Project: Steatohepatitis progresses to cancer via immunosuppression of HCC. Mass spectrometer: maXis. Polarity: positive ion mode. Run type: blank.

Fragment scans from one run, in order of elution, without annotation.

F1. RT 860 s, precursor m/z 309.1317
strong (>30%): 309.1306
medium (5-30%): 107.9674 109.0775 155.0611 168.0475 176.0493 242.9339 255.1537 265.1484 307.1933

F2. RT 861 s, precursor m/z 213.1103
strong (>30%): 213.1126
medium (5-30%): 97.1052 146.0842 152.1449 172.1141 173.0959 197.0916

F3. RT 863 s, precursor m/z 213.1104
strong (>30%): 213.1143
medium (5-30%): 95.0132 129.0453 156.9888

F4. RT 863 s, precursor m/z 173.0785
strong (>30%): 173.0786
medium (5-30%): 130.0580
weak (<5%): 156.0804

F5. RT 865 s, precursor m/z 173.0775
strong (>30%): 173.0772
medium (5-30%): 129.9534 130.0654 133.9323
weak (<5%): 131.9165

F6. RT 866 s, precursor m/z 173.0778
strong (>30%): 173.0766
medium (5-30%): 130.0594

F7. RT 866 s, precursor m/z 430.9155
strong (>30%): 90.9790 226.9504
medium (5-30%): 158.9629 161.0209 176.0602 184.8900 286.1130 294.9455 304.9746 428.2953

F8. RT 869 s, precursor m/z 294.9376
strong (>30%): 90.9781 158.9619 226.9476
medium (5-30%): 161.0233 168.0352 228.9542 255.1456 256.8992 293.1497 293.2010

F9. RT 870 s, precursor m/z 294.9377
strong (>30%): 90.9781 158.9659 226.9482
medium (5-30%): 159.9573 161.0181 172.0834 247.9588 254.1354 293.0387 293.1389

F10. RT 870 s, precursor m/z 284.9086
strong (>30%): 80.9496 216.9227
medium (5-30%): 90.9769 144.8450 184.8887 211.1998 244.1462 279.9024 281.8910 283.1893

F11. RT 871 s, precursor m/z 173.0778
strong (>30%): 173.0777
medium (5-30%): 130.0610 150.9700

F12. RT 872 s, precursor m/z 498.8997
strong (>30%): 90.9779 226.9532
medium (5-30%): 83.0857 158.9644 252.8725 310.9594 362.9283 382.8635 430.9186 488.5508

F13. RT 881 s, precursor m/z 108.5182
strong (>30%): 108.5197
medium (5-30%): 88.0046 99.5051 99.5168 106.0118

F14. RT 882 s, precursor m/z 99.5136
strong (>30%): 88.0059 97.0111
medium (5-30%): 87.0053 96.0108
weak (<5%): 98.0079

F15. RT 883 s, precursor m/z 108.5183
strong (>30%): 87.0059 96.0105 98.0155
medium (5-30%): 86.0090 95.0127 97.0138 97.0302 99.0156 105.0152
weak (<5%): 83.0703

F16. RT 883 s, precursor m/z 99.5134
strong (>30%): 87.0055 88.0055 96.0105 97.0115
medium (5-30%): 78.0005 79.0016 90.9483 98.0091

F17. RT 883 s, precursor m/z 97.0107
strong (>30%): 87.0061
medium (5-30%): 78.0031 86.0080 88.9589 97.0090

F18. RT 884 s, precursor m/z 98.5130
strong (>30%): 87.0054 96.0104 97.0099
medium (5-30%): 78.0022 86.0083 88.0040 90.9497 95.0129

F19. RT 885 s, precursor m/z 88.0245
strong (>30%): 86.0071
medium (5-30%): 74.9377

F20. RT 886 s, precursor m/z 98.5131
strong (>30%): 87.0048 96.0092
medium (5-30%): 83.0034 86.0090 88.0076 95.9857 97.0102
weak (<5%): 78.0034

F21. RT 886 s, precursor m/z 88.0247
strong (>30%): 78.0006 86.0079 86.5050

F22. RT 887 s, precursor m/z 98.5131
strong (>30%): 87.0056 96.0102
medium (5-30%): 78.0011 86.0074 97.0104

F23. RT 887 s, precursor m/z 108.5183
strong (>30%): 87.0056 96.0102 97.0116
medium (5-30%): 78.0019 81.9992 85.0089 86.0274 95.0083 99.9474 105.0142

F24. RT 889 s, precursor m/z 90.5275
strong (>30%): 87.0054
medium (5-30%): 78.0030 88.0049 88.0244
weak (<5%): 79.0201

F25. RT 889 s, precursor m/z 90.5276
strong (>30%): 87.0056
medium (5-30%): 78.0002 88.0248
weak (<5%): 79.0193

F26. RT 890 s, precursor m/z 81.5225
strong (>30%): 76.5153 79.0198
medium (5-30%): 78.7406 78.9806 79.0550
weak (<5%): 76.7071 76.7398

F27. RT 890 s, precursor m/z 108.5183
strong (>30%): 87.0054 96.0098
medium (5-30%): 78.0013 86.0096 90.9493 95.0124 97.0278 105.0305
weak (<5%): 105.0149

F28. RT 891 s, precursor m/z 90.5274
strong (>30%): 87.0052
medium (5-30%): 78.0000 88.0257

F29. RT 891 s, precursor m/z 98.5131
strong (>30%): 87.0060 96.0106
medium (5-30%): 86.0079 95.0129
weak (<5%): 78.0009

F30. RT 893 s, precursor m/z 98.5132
strong (>30%): 87.0056 96.0103
medium (5-30%): 95.0132
weak (<5%): 77.9999

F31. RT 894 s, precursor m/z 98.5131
strong (>30%): 87.0058 96.0105
medium (5-30%): 78.0024 86.0072 97.0114

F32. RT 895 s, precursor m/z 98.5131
strong (>30%): 87.0054 96.0108
medium (5-30%): 77.9979 86.0081 90.9476 95.0129
weak (<5%): 97.0104

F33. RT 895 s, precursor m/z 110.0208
strong (>30%): 87.0053 96.0104
medium (5-30%): 78.0001 86.0087 90.9489 95.0129 98.0152 99.0145 99.9483 105.0161

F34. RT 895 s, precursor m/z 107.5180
strong (>30%): 84.0198 87.0046 93.0207 95.0135 97.0047 99.0114

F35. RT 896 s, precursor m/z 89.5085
strong (>30%): 87.0054
medium (5-30%): 78.0004 86.0077

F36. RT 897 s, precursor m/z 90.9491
strong (>30%): 87.0059
medium (5-30%): 88.0246 90.9507
weak (<5%): 77.9935

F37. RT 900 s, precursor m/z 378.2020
strong (>30%): 335.1664 355.1932
medium (5-30%): 180.0294 189.0211 298.0060 336.1703 337.1367 337.1814 352.4138 353.1919

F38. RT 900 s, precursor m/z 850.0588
strong (>30%): 675.9731 807.9965
medium (5-30%): 175.9825 451.9514 452.9495 543.9606 680.3591 808.0843 809.0017 850.0620

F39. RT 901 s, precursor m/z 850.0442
strong (>30%): 675.9758 807.9967
medium (5-30%): 135.0005 359.9301 431.9434 563.9608 655.9609 699.7845 809.0375 850.0460

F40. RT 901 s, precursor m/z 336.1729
strong (>30%): 82.0312 102.9688 111.9545 188.9345 219.9656 270.0750 275.8227 294.1093 311.1975 319.1942

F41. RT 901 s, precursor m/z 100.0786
strong (>30%): 87.0059 96.0104
medium (5-30%): 78.0012 90.9485 97.0101 98.0091 100.0771
